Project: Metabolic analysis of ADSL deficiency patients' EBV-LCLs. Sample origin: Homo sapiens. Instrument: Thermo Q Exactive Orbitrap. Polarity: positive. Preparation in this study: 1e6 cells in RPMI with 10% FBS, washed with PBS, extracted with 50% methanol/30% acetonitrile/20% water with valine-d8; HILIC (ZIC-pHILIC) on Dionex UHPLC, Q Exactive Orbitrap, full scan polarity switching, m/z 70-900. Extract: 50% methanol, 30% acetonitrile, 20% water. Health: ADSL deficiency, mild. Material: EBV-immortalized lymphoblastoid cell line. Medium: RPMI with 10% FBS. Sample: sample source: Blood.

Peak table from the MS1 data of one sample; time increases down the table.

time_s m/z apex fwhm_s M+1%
597 202.922 1.3e5 10 -
597 430.071 1.2e5 13 -
597 298.097 1.1e5 14 -
597 240.171 1.1e5 11 -
597 120.102 1.0e5 20 -
597 163.054 1.0e5 21 -
597 226.107 1.0e5 13 -
597 270.181 9.7e4 20 -
597 215.103 9.7e4 20 -
597 87.092 9.3e4 24 -
597 296.052 8.3e4 15 -
597 212.033 8.3e4 18 -
597 365.207 8.2e4 16 -
597 254.140 8.0e4 11 -
597 89.060 7.8e4 14 -
597 142.948 7.6e4 15 -
598 112.051 1.0e5 16 -
598 154.086 1.0e5 9 -
598 164.930 1.0e5 21 -
598 309.204 1.0e5 11 -
598 166.086 9.3e4 15 -
598 225.123 9.0e4 20 -
598 155.082 8.8e4 11 -
598 372.186 8.7e4 20 -
598 283.175 7.9e4 9 -
600 234.918 2.1e5 13 -
600 144.066 1.3e5 10 -
600 496.421 1.3e5 24 -
600 199.108 1.2e5 9 -
600 335.158 1.1e5 15 -
600 512.416 9.7e4 15 -
600 105.954 9.4e4 18 -
600 256.059 8.4e4 21 -
600 250.988 8.4e4 10 -
600 115.075 8.2e4 18 -
600 187.999 7.6e4 15 -
600 242.158 7.5e4 24 -
600 178.108 7.5e4 16 -
600 212.115 7.4e4 9 -
601 212.109 1.6e5 16 -
601 185.092 1.3e5 15 -
601 185.129 1.2e5 24 -
601 180.160 1.2e5 9 -
601 170.129 1.1e5 23 -
601 110.060 1.0e5 32 -
601 212.182 9.5e4 11 -
601 113.071 8.4e4 28 -
601 218.102 8.4e4 11 -
601 360.047 8.4e4 5 -
601 140.071 7.8e4 11 -
601 215.023 7.4e4 15 -
602 217.130 2.7e5 12 -
602 127.050 2.5e5 28 -
602 375.199 2.0e5 11 -
602 192.040 1.2e5 11 -
602 212.077 1.1e5 15 -
602 168.066 1.1e5 24 -
602 246.134 1.1e5 14 -
602 175.108 1.1e5 5 -
602 144.102 1.0e5 15 -
602 212.012 9.9e4 11 -
602 158.118 9.4e4 10 -
602 322.042 8.8e4 5 -
602 286.201 8.4e4 15 -
602 142.117 8.3e4 19 -
602 537.166 8.0e4 9 -
602 401.247 7.6e4 13 -
603 253.015 1.6e5 6 -
603 170.118 1.6e5 28 -
603 149.100 1.4e5 21 -
603 226.069 1.2e5 21 -
603 72.081 1.1e5 25 -
603 358.050 1.1e5 14 -
603 101.060 9.6e4 20 -
603 158.173 9.5e4 23 -
603 179.107 8.9e4 11 -
603 263.074 7.7e4 5 -
603 232.118 7.1e4 19 -
605 213.022 3.8e5 5 -
605 231.033 1.4e5 7 -
605 381.147 1.4e5 25 -
605 212.112 1.2e5 14 -
605 348.029 1.1e5 5 -
605 100.039 9.6e4 19 -
606 339.621 3.6e5 11 -
606 248.035 1.4e5 11 -
606 158.096 1.2e5 5 -
607 359.091 6.2e5 17 -
607 147.055 3.9e5 7 -
607 461.138 1.9e5 10 -
607 236.082 1.6e5 9 -
607 89.071 1.6e5 6 -
607 231.134 1.0e5 21 -
607 232.040 8.7e4 23 -
607 235.154 8.6e4 28 -
608 527.142 4.9e5 15 -
608 130.063 3.4e5 6 -
608 367.164 2.8e5 4 -
608 80.050 2.7e5 5 -
608 202.180 2.5e5 17 -
608 423.646 1.9e5 5 -
609 147.088 8.6e5 18 -
609 130.042 6.8e5 12 -
609 147.091 6.2e5 18 -
609 147.045 3.2e5 10 -
609 173.081 3.1e5 10 -
609 427.154 3.0e5 11 -
609 145.134 2.9e5 5 -
609 252.048 2.4e5 11 -
609 140.069 9.4e4 23 -
611 130.057 7.7e5 11 -
611 810.131 3.6e5 12 -
611 147.104 2.9e5 9 -
611 245.150 2.7e5 52 -
611 250.025 1.3e5 15 -
611 91.979 9.1e4 16 -
612 505.160 4.2e5 12 -
612 112.039 2.7e5 15 -
613 380.146 9.2e5 16 -
613 87.055 4.7e5 5 -
613 125.084 1.4e5 15 -
613 226.050 1.3e5 7 -
613 483.178 1.2e5 7 -
614 423.183 4.9e5 16 -
614 340.153 4.1e5 14 -
614 403.131 1.2e5 21 -
616 147.025 4.9e5 6 -
616 293.145 4.3e5 10 -
616 301.112 3.7e5 9 -
616 193.059 2.8e5 9 -
616 130.007 2.8e5 9 -
616 570.179 2.3e5 14 -
616 357.180 2.2e5 11 -
616 344.149 2.1e5 6 -
616 192.044 2.1e5 16 -
616 74.024 2.1e5 10 -
616 75.031 9.8e4 9 -
617 116.034 8.7e5 10 -
617 147.054 5.4e5 6 -
617 147.099 5.3e5 9 -
617 130.032 3.4e5 6 -
617 681.177 2.4e5 6 -
617 88.039 2.3e5 5 -
617 130.025 2.0e5 15 -
617 452.394 2.0e5 21 -
618 236.073 6.8e5 36 -
618 87.055 6.1e5 9 -
618 130.067 5.4e5 18 -
618 513.126 3.7e5 10 -
618 388.112 3.3e5 13 -
618 143.118 2.3e5 9 -
618 128.082 1.7e5 18 -
619 323.094 4.6e5 9 -
619 339.621 4.3e5 11 -
619 491.145 3.7e5 5 -
619 130.062 3.3e5 6 -
619 340.123 3.1e5 4 -
619 667.162 2.0e5 5 -
619 94.065 1.8e5 55 -
621 147.060 4.9e5 8 -
621 345.076 4.4e5 11 -
621 157.061 2.9e5 9 -
621 251.055 2.3e5 8 -
621 172.074 1.8e5 16 -
621 213.022 1.7e5 10 -
621 107.060 1.7e5 11 -
621 461.139 1.7e5 9 -
621 405.209 1.6e5 8 -
621 130.010 1.3e5 8 -
621 212.074 9.0e4 11 -
621 226.107 8.4e4 28 -
622 99.055 3.6e5 137 -
622 499.112 2.4e5 6 -
622 331.060 2.1e5 8 -
622 198.113 1.3e5 21 -
622 168.066 1.3e5 18 -
622 100.039 1.0e5 13 -
622 72.081 9.8e4 8 -
622 240.170 9.8e4 40 -
622 367.164 9.5e4 10 -
622 372.186 9.2e4 8 -
623 301.143 4.1e5 18 -
623 216.123 1.4e5 36 -
623 144.102 1.2e5 15 -
623 153.066 9.9e4 15 -
623 183.102 9.7e4 21 -
623 140.068 9.6e4 9 -
623 113.071 9.2e4 18 -
625 217.017 1.6e5 8 -
625 251.070 1.2e5 14 -
625 199.007 1.2e5 5 -
625 526.431 1.1e5 19 -
625 188.128 1.1e5 16 -
625 184.108 1.0e5 14 -
625 231.033 1.0e5 11 -
625 118.082 1.0e5 10 -
625 290.161 9.9e4 39 -
625 191.093 9.2e4 11 -
625 177.055 8.2e4 18 -
625 198.185 7.9e4 21 -
